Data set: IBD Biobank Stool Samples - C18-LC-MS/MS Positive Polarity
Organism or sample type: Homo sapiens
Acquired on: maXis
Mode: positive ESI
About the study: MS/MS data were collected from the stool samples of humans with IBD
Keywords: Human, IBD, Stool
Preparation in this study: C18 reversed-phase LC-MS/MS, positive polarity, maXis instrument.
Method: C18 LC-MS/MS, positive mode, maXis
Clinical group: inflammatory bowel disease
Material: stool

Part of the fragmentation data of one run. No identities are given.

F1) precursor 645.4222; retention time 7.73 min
strong (>30%): 345.195
medium (5-30%): 327.204 343.176 346.200 346.224 347.224
weak (<5%): 154.991 167.096 180.161 185.033 190.014 213.978 230.052 274.072 303.195 321.172 326.157 339.144 344.195 349.241 361.179 365.145

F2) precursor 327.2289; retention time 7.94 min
strong (>30%): 186.223 327.230
medium (5-30%): 95.087 97.986 105.077 109.063 110.843 111.080 116.963 148.013 182.157 184.201 187.108 187.233 197.893 210.856 211.997 223.097 235.173 261.255 271.130 325.213

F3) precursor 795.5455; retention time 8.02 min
strong (>30%): 795.538
medium (5-30%): 134.096 152.103 252.961 385.011 393.241 428.353 435.122 436.749 453.151 469.175 471.011 489.837 492.294 538.524 573.144 584.387 593.359 621.274 705.419 711.206 787.748

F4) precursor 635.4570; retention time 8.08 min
strong (>30%): 337.206 355.215 373.226 635.455
medium (5-30%): 321.236 335.128 336.222 338.208 356.217 357.221 371.184 374.231
weak (<5%): 251.049 322.249 322.281 323.246 335.216 337.107 338.136 339.210 355.383 375.238

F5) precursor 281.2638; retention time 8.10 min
strong (>30%): 149.033
medium (5-30%): 95.096 97.110 105.074 109.108 119.093 133.110 135.122 137.970 142.991 145.963 147.056 150.033 151.039 170.046 171.095 177.178 189.060 199.969 210.118 228.150 232.079

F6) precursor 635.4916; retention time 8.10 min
strong (>30%): 337.225 355.235 373.247
medium (5-30%): 313.294 321.262 335.144 338.227 339.228 339.309 356.240 374.250 635.491
weak (<5%): 127.028 169.062 296.949 324.247 324.387 328.240 335.246 337.129 357.244 564.115

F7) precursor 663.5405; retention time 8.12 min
strong (>30%): 663.544
medium (5-30%): 343.258 355.253 365.177
weak (<5%): 251.102 321.273 339.332 343.079 343.294 363.213 363.257 365.284 373.273 379.233 380.271 406.246 433.064 447.860 511.262 622.118 632.269 661.561

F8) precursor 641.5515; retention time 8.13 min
strong (>30%): 343.264
medium (5-30%): 133.103 155.021 159.027 176.132 177.128 227.156 240.910 266.122 282.914 343.167 344.263 355.261 357.270 367.270 373.270 377.263 380.240 384.703 418.079 598.974 639.467

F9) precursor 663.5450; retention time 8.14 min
strong (>30%): 663.545
medium (5-30%): 355.260
weak (<5%): 133.104 155.029 229.093 256.992 321.280 327.285 334.401 338.253 343.255 344.268 362.327 363.337 365.244 378.699 396.026 474.960 478.976 482.330 541.483 618.138

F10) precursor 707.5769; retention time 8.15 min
strong (>30%): 707.574
medium (5-30%): 153.040 275.263 321.279 322.287 343.267 344.267 361.245 378.324 383.266 402.210 407.373 409.315 418.152 420.338 440.228 518.298 566.627 567.621 616.049 619.335 690.553

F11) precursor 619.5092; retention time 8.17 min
strong (>30%): 321.275 619.507
medium (5-30%): 322.278 394.015 456.040 476.046 478.039 540.064
weak (<5%): 126.004 289.975 309.988 311.979 320.293 323.287 337.245 343.264 351.996 355.254 357.285 414.023 558.077 559.091

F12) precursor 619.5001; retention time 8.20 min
strong (>30%): 321.272 619.500
medium (5-30%): 322.276 355.249 394.012 414.018 456.030 478.031 540.061 558.078
weak (<5%): 126.003 147.965 274.964 289.977 337.241 373.260 412.020 416.010 458.036 476.037 479.039 541.063

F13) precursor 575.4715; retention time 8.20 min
strong (>30%): 575.472
weak (<5%): 111.085 133.102 134.102 200.008 221.054 297.263 315.215 321.268 337.243 351.944 353.205 358.815 397.155 418.144 423.719 428.105 460.233 469.344 477.345 497.342 572.252

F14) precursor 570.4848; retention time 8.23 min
strong (>30%): 133.091 177.121 221.148 371.246 372.249
medium (5-30%): 134.097 177.059 178.119 195.025 198.012 229.971 283.187 299.129 301.057 301.152 309.207 325.954 327.251 337.214 338.223 348.250 356.992

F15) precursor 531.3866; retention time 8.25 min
strong (>30%): 531.386
weak (<5%): 68.914 139.982 206.920 253.082 269.114 278.222 287.941 290.151 315.091 326.868 329.176 355.221 378.228 432.940 445.362 462.295 467.103 484.559 490.691 495.042 501.000

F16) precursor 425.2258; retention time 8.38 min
strong (>30%): 281.146 365.202 425.226
medium (5-30%): 84.935 109.106 111.123 135.132 165.060 165.103 187.089 197.134 199.036 240.156 251.094 255.104 268.969 310.141 329.120 331.211 337.198 361.219 366.208

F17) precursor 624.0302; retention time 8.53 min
strong (>30%): 622.029
medium (5-30%): 477.989 540.004 558.020
weak (<5%): 274.927 307.961 309.953 311.001 331.952 351.958 393.968 413.981 415.967 455.987 457.976 475.989 541.010 622.157 624.037

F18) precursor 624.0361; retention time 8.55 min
strong (>30%): 622.030
medium (5-30%): 393.976 477.990 540.006 558.016
weak (<5%): 206.975 248.986 290.925 331.952 351.964 391.975 415.969 455.994 475.990 541.010 624.045

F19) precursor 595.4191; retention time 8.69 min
strong (>30%): 317.187 318.192 335.199
medium (5-30%): 301.205 336.199
weak (<5%): 123.125 132.090 135.852 273.154 282.093 291.220 291.970 297.197 301.147 317.133 319.197 321.247 324.252 337.199 347.264 426.651 431.122

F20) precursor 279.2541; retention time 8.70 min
strong (>30%): 95.092 109.109 149.035
medium (5-30%): 91.060 93.077 96.096 105.077 107.094 108.100 121.036 121.111 123.129 131.097 133.112 135.127 145.109 147.127 149.144 161.149 177.177 187.160 279.253

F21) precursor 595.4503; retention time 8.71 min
strong (>30%): 317.203 335.215
medium (5-30%): 318.208 336.218
weak (<5%): 220.069 301.226 312.774 319.206 320.204 321.266 325.235 331.340 337.225

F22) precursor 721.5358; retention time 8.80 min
strong (>30%): 721.535
medium (5-30%): 140.078 165.067 175.040 208.117 219.993 245.114 247.004 304.278 316.818 318.202 321.249 335.178 335.218 351.255 407.140 421.253 445.262 489.316 507.161 642.411 719.317

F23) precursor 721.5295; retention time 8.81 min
strong (>30%): 721.531
medium (5-30%): 102.068 107.046 140.071 150.139 164.936 174.020 205.007 317.186 332.129 335.197 350.284 381.188 427.200 430.282 498.071 499.393 607.602 612.689 632.331 667.053 698.874

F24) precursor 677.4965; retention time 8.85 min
strong (>30%): 677.499
medium (5-30%): 198.971 234.969 247.256 261.232 265.954 301.200 313.147 317.194 329.238 331.225 339.176 343.237 344.240 349.140 359.022 369.027 377.302 467.174 639.295 668.309 675.969

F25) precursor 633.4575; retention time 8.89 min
strong (>30%): 633.460
medium (5-30%): 175.153 271.092 273.168 309.012 317.177 318.185 557.725
weak (<5%): 133.097 134.882 196.856 224.058 244.058 285.183 313.916 333.335 359.249 360.266 381.123 497.215 573.082 595.301

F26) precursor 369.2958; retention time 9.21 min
strong (>30%): 369.296
medium (5-30%): 119.968 124.089 130.999 139.118 141.137 159.085 175.022 199.024 222.900 240.110 252.187 260.253 263.086 281.968 303.232 305.210 312.201 317.049 327.226 354.156 357.211

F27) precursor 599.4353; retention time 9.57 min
strong (>30%): 319.194 337.204 338.206
medium (5-30%): 161.092 205.085 218.089 265.257 271.152 286.172 287.148 293.124 320.202 321.205 321.242 325.216 335.182 339.213 342.264 355.208 379.341 420.906 457.375

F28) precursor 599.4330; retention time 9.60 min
strong (>30%): 319.193 337.203
medium (5-30%): 110.072 121.098 157.138 161.976 177.061 183.065 205.031 245.048 277.109 301.142 302.150 320.189 322.119 322.234 323.183 327.230 338.211 351.244 355.230 484.243

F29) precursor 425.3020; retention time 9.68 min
strong (>30%): 425.303
medium (5-30%): 112.999 141.114 156.020 186.013 208.220 315.128
weak (<5%): 109.109 120.086 137.063 139.990 156.045 205.014 228.939 247.241 271.261 279.063 282.203 303.155 315.086 316.146 409.119

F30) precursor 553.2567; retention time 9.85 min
strong (>30%): 553.253
medium (5-30%): 419.185
weak (<5%): 89.031 120.095 133.091 145.101 162.103 184.076 184.923 259.084 265.138 277.152 283.734 313.214 323.152 336.206 365.202 378.058 407.304 420.185 421.184 437.743
